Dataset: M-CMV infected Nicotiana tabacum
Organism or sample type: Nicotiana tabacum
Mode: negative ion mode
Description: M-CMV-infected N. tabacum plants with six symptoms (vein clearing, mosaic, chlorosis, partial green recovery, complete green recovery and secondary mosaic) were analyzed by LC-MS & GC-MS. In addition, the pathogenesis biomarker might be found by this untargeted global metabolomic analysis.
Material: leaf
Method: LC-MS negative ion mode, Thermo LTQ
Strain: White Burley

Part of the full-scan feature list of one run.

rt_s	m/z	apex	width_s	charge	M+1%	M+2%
322	740.8	1.2e3	12	-	-	-
322	264.3	1.1e3	5	-	-	-
322	306.4	1.0e3	4	-	-	-
322	237.3	6.1e2	3	-	-	-
323	263.3	3.2e3	5	-	-	-
323	315.4	2.4e3	3	-	-	-
323	864.3	2.2e3	6	-	-	-
323	144.2	1.9e3	18	-	-	-
323	583.6	1.3e3	4	-	-	-
323	929.5	1.1e3	4	-	-	-
323	239.3	4.7e3	3	-	-	-
323	314.4	4.6e3	6	-	-	-
323	700.6	4.5e3	3	-	-	-
323	805.7	3.3e3	2	-	-	-
323	482.4	2.9e3	2	-	-	-
323	819.8	2.7e3	3	-	-	-
323	767.7	2.6e3	4	-	-	-
323	960.3	2.1e3	4	-	-	-
323	726.6	2.0e3	4	-	-	-
323	699.7	1.9e3	10	-	-	-
323	437.4	1.9e3	4	-	-	-
323	366.4	1.6e3	6	-	-	-
323	553.5	1.3e3	6	-	-	-
323	610.4	1.2e3	8	-	-	-
323	695.4	1.2e3	10	-	-	-
323	855.6	1.1e3	4	-	-	-
323	911.4	1.1e3	9	-	-	-
323	891.6	1.1e3	13	-	-	-
323	390.7	1.1e3	4	-	-	-
323	106.4	4.2e3	7	-	-	-
323	546.8	1.9e3	2	-	-	-
323	972.1	1.7e3	4	-	-	-
324	725.6	2.2e3	4	-	-	-
324	711.6	1.8e3	4	-	-	-
324	573.5	1.7e3	7	-	-	-
324	497.6	1.7e3	3	-	-	-
324	969.9	1.1e3	6	-	-	-
324	739.5	9.5e2	9	-	-	-
324	376.3	2.4e3	7	-	-	-
324	592.7	2.1e3	3	-	-	-
324	385.8	1.8e3	4	-	-	-
324	609.6	1.4e3	3	-	-	-
324	623.2	1.3e3	10	-	-	-
325	723.6	3.8e3	3	-	-	-
325	846.5	3.0e3	8	-	-	-
325	793.7	2.4e3	6	-	-	-
325	393.3	2.3e3	10	-	-	-
325	768.6	1.0e3	4	-	-	-
325	860.2	4.7e3	9	-	-	-
325	770.7	4.1e3	3	1	66	-
325	351.3	3.5e3	5	-	-	-
325	398.8	3.1e3	4	-	-	-
325	728.7	2.5e3	3	1	64	-
325	769.7	2.4e3	5	-	-	-
325	650.9	2.3e3	2	-	-	-
325	651.9	1.8e3	3	-	-	-
325	795.4	1.3e3	4	-	-	-
325	817.3	1.0e3	5	-	-	-
325	743.6	8.2e2	4	-	-	-
326	286.4	2.9e3	2	-	-	-
326	529.4	2.4e3	4	-	-	-
326	632.8	2.3e3	3	1	52	-
326	361.4	2.1e3	6	-	-	-
326	276.4	2.0e3	2	-	-	-
326	527.5	2.0e3	6	-	-	-
326	205.2	1.6e3	7	-	-	-
326	479.4	1.1e3	4	-	-	-
326	360.5	3.6e3	2	-	-	-
326	380.4	3.2e3	5	-	-	-
326	579.4	2.5e3	4	-	-	-
326	771.4	2.4e3	7	-	-	-
326	335.5	2.2e3	9	-	-	-
326	541.6	2.0e3	3	-	-	-
326	412.3	1.9e3	8	-	-	-
326	365.4	1.6e3	4	-	-	-
326	764.6	1.5e3	5	-	-	-
326	883.7	1.5e3	6	-	-	-
326	563.6	1.2e3	7	-	-	-
326	492.5	1.2e3	4	-	-	-
326	957.4	4.4e3	8	-	-	-
326	809.7	3.5e3	4	1	41	-
326	861.2	2.7e3	4	-	-	-
326	923.1	1.8e3	4	-	-	-
326	794.7	1.6e3	13	-	-	-
326	755.7	1.5e3	4	-	-	-
326	806.8	1.4e3	5	-	-	-
326	141.1	1.4e3	6	-	-	-
326	168.2	1.3e3	5	-	-	-
326	174.0	1.1e3	5	-	-	-
326	233.3	1.0e3	9	-	-	-
327	429.4	2.6e3	7	-	-	-
327	637.4	2.4e3	7	-	-	-
327	638.6	2.4e3	4	-	-	-
327	633.2	2.2e3	9	-	-	-
327	175.1	1.8e3	8	-	-	-
327	521.5	1.8e3	4	-	-	-
327	512.4	1.3e3	3	-	-	-
327	514.5	9.9e2	8	-	-	-
327	455.4	3.7e3	3	1	47	-
327	845.6	3.0e3	4	-	-	-
327	844.8	2.1e3	2	-	-	-
327	580.6	2.0e3	3	-	-	-
327	128.1	1.5e3	10	-	-	-
327	702.8	1.4e3	2	-	-	-
327	609.3	9.1e2	2	-	-	-
328	354.7	2.9e3	4	-	-	-
328	708.9	2.1e3	2	-	-	-
328	812.7	1.8e3	3	1	76	-
328	824.8	1.6e3	13	-	-	-
328	664.9	1.5e3	6	-	-	-
328	377.3	1.2e3	7	-	-	-
328	585.5	1.2e3	4	-	-	-
328	988.1	1.1e3	4	-	-	-
328	499.5	1.9e3	4	-	-	-
328	251.3	1.5e3	4	-	-	-
328	319.6	1.4e3	11	-	-	-
329	842.7	3.8e3	6	-	-	-
329	491.4	2.9e3	5	-	-	-
329	952.6	2.6e3	8	-	-	-
329	407.5	2.4e3	7	-	-	-
329	783.6	2.4e3	3	-	-	-
329	724.7	2.2e3	13	-	-	-
329	807.7	2.0e3	10	1	64	-
329	672.2	1.5e3	4	-	-	-
329	815.8	1.4e3	3	-	-	-
329	787.6	1.4e3	10	-	-	-
329	649.9	1.4e3	7	-	-	-
329	853.4	1.3e3	3	-	-	-
329	607.1	1.2e3	8	-	-	-
329	611.2	2.2e3	2	-	-	-
329	370.7	2.2e3	3	-	-	-
329	497.5	2.1e3	6	-	-	-
329	784.8	2.1e3	4	-	-	-
329	457.5	2.0e3	6	-	-	-
329	615.5	1.7e3	1	-	-	-
329	426.6	1.5e3	3	-	-	-
329	568.7	1.4e3	7	-	-	-
329	599.5	1.2e3	3	-	-	-
330	958.4	2.8e3	7	-	-	-
330	981.3	2.1e3	8	1	78	-
330	557.5	2.0e3	5	-	-	-
330	666.8	1.5e3	6	-	-	-
330	679.1	9.5e2	3	-	-	-
330	637.1	3.6e3	5	-	-	-
330	797.5	1.8e3	3	1	80	-
330	956.5	1.4e3	3	-	-	-
330	385.3	1.3e3	5	-	-	-
330	248.4	4.2e3	2	-	-	-
330	779.5	4.1e3	3	-	-	-
330	872.5	4.1e3	10	-	-	-
330	836.8	2.4e3	3	-	-	-
330	597.5	2.3e3	3	-	-	-
330	823.8	1.7e3	8	-	-	-
330	414.6	1.5e3	4	-	-	-
330	689.6	1.4e3	7	-	-	-
330	622.6	1.1e3	4	-	-	-
330	479.7	1.1e3	3	-	-	-
331	674.9	4.4e3	4	-	-	-
331	471.5	2.9e3	2	-	-	-
331	721.6	2.4e3	4	-	-	-
331	927.7	2.1e3	9	-	-	-
331	393.0	1.9e3	4	-	-	-
331	391.4	1.3e3	5	-	-	-
331	707.6	3.9e3	5	-	-	-
331	708.7	3.3e3	3	-	-	-
331	632.8	2.9e3	5	-	-	-
331	431.5	1.8e3	6	-	-	-
331	722.9	1.7e3	6	-	-	-
331	312.5	1.4e3	4	-	-	-
331	731.0	1.4e3	7	-	-	-
331	593.6	1.2e3	2	-	-	-
331	635.3	1.0e3	3	-	-	-
332	461.5	4.5e3	3	1	42	-
332	758.5	3.8e3	6	-	-	-
332	733.8	2.9e3	6	-	-	-
332	356.3	2.4e3	12	-	-	-
332	480.7	2.2e3	3	-	-	-
332	737.8	1.7e3	6	-	-	-
332	906.7	1.5e3	5	-	-	-
332	837.7	1.3e3	6	-	-	-
332	492.4	1.2e3	3	-	-	-
332	349.4	2.9e3	2	1	29	-
332	420.7	2.7e3	4	-	-	-
332	925.5	2.6e3	3	-	-	-
332	663.6	2.3e3	8	-	-	-
332	506.3	1.8e3	4	-	-	-
332	664.3	1.8e3	9	-	-	-
332	703.1	1.6e3	5	-	-	-
332	853.7	1.5e3	7	-	-	-
332	898.7	1.4e3	9	-	-	-
332	623.6	8.4e2	7	-	-	-
333	734.7	4.3e3	7	1	72	-
333	638.5	3.5e3	3	-	-	-
333	699.7	3.3e3	2	-	-	-
333	861.2	2.9e3	3	-	-	-
333	368.4	2.6e3	4	-	-	-
333	523.5	2.4e3	3	-	-	-
333	788.9	2.0e3	4	-	-	-
333	729.8	2.0e3	10	-	-	-
333	903.5	1.6e3	2	-	-	-
